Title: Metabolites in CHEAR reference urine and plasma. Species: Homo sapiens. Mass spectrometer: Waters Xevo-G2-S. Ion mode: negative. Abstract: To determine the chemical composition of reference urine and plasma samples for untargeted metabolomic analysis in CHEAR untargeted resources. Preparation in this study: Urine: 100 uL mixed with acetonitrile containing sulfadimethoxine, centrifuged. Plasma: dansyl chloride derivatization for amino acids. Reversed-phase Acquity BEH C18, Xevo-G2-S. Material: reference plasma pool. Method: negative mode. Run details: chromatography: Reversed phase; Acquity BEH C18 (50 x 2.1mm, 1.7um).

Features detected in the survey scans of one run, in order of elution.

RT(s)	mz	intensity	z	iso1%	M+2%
23	935.052	2.2e3	-	-	-
23	541.021	2.2e3	-	-	-
23	502.990	1.9e3	-	-	-
24	379.003	6.1e3	-	-	-
24	314.992	5.2e3	-	-	-
24	316.994	5.1e3	-	-	-
24	413.017	4.7e3	-	-	-
24	569.031	4.6e3	-	-	-
24	603.026	4.4e3	-	-	-
24	425.001	3.4e3	-	-	-
24	415.015	3.3e3	-	-	-
24	449.003	3.2e3	-	-	-
24	725.033	3.1e3	-	-	-
24	444.997	3.0e3	-	-	-
24	520.999	3.0e3	-	-	-
24	533.031	3.0e3	-	-	-
24	431.019	3.0e3	-	-	-
24	599.022	3.0e3	-	-	-
24	553.000	2.9e3	-	-	-
24	216.994	2.8e3	-	-	-
24	399.021	2.7e3	-	-	-
24	701.029	2.7e3	-	-	-
24	699.010	2.6e3	-	-	-
24	192.993	2.6e3	-	-	-
24	747.027	2.6e3	-	-	-
24	751.053	2.3e3	-	-	-
24	440.993	2.3e3	-	-	-
24	547.045	2.1e3	-	-	-
24	615.017	2.0e3	-	-	-
24	519.045	2.0e3	-	-	-
25	333.005	5.2e3	-	-	-
25	497.023	4.6e3	-	-	-
25	264.987	4.0e3	-	-	-
25	331.007	3.7e3	-	-	-
25	240.992	3.6e3	-	-	-
25	283.007	3.4e3	-	-	-
25	442.999	3.4e3	-	-	-
25	304.988	3.2e3	-	-	-
25	683.042	2.9e3	-	-	-
25	605.029	2.8e3	-	-	-
25	294.986	2.8e3	-	-	-
25	490.994	2.7e3	-	-	-
25	516.998	2.7e3	-	-	-
25	269.009	2.6e3	-	-	-
25	595.028	2.6e3	-	-	-
25	739.049	2.6e3	-	-	-
25	669.028	2.5e3	-	-	-
25	344.992	2.5e3	-	-	-
25	538.998	2.5e3	-	-	-
25	673.011	2.4e3	-	-	-
25	204.992	2.4e3	-	-	-
25	295.009	2.3e3	-	-	-
25	961.047	2.2e3	-	-	-
26	433.007	5.7e3	-	-	-
26	276.997	5.5e3	-	-	-
26	278.996	4.4e3	-	-	-
26	288.994	4.4e3	-	-	-
26	259.007	4.1e3	-	-	-
26	262.999	4.1e3	-	-	-
26	202.995	3.9e3	-	-	-
26	515.020	3.6e3	-	-	-
26	409.002	3.6e3	-	-	-
26	428.996	3.6e3	-	-	-
26	326.993	3.5e3	-	-	-
26	356.990	3.3e3	-	-	-
26	468.999	3.2e3	-	-	-
26	325.008	3.2e3	-	-	-
26	711.025	3.2e3	-	-	-
26	513.005	3.1e3	-	-	-
26	913.048	3.1e3	-	-	-
26	542.998	3.1e3	-	-	-
26	400.996	2.9e3	-	-	-
26	447.023	2.9e3	-	-	-
26	223.002	2.8e3	-	-	-
26	657.016	2.6e3	-	-	-
26	557.020	2.6e3	-	-	-
26	457.015	2.4e3	-	-	-
26	693.016	2.4e3	-	-	-
26	1019.052	2.0e3	-	-	-
27	264.993	5.6e3	-	-	-
27	398.999	5.3e3	-	-	-
27	268.990	4.0e3	-	-	-
27	453.001	3.9e3	-	-	-
27	323.018	3.8e3	-	-	-
27	487.022	3.8e3	-	-	-
27	238.998	3.4e3	-	-	-
27	589.019	3.3e3	-	-	-
27	395.001	3.2e3	-	-	-
27	523.022	3.2e3	-	-	-
27	421.013	3.2e3	-	-	-
27	547.015	3.2e3	-	-	-
27	561.005	3.2e3	-	-	-
27	597.032	3.0e3	-	-	-
27	396.991	3.0e3	-	-	-
27	583.037	2.7e3	-	-	-
27	387.006	2.6e3	-	-	-
27	506.992	2.6e3	-	-	-
27	438.988	2.6e3	-	-	-
27	209.007	2.5e3	-	-	-
27	845.054	2.4e3	-	-	-
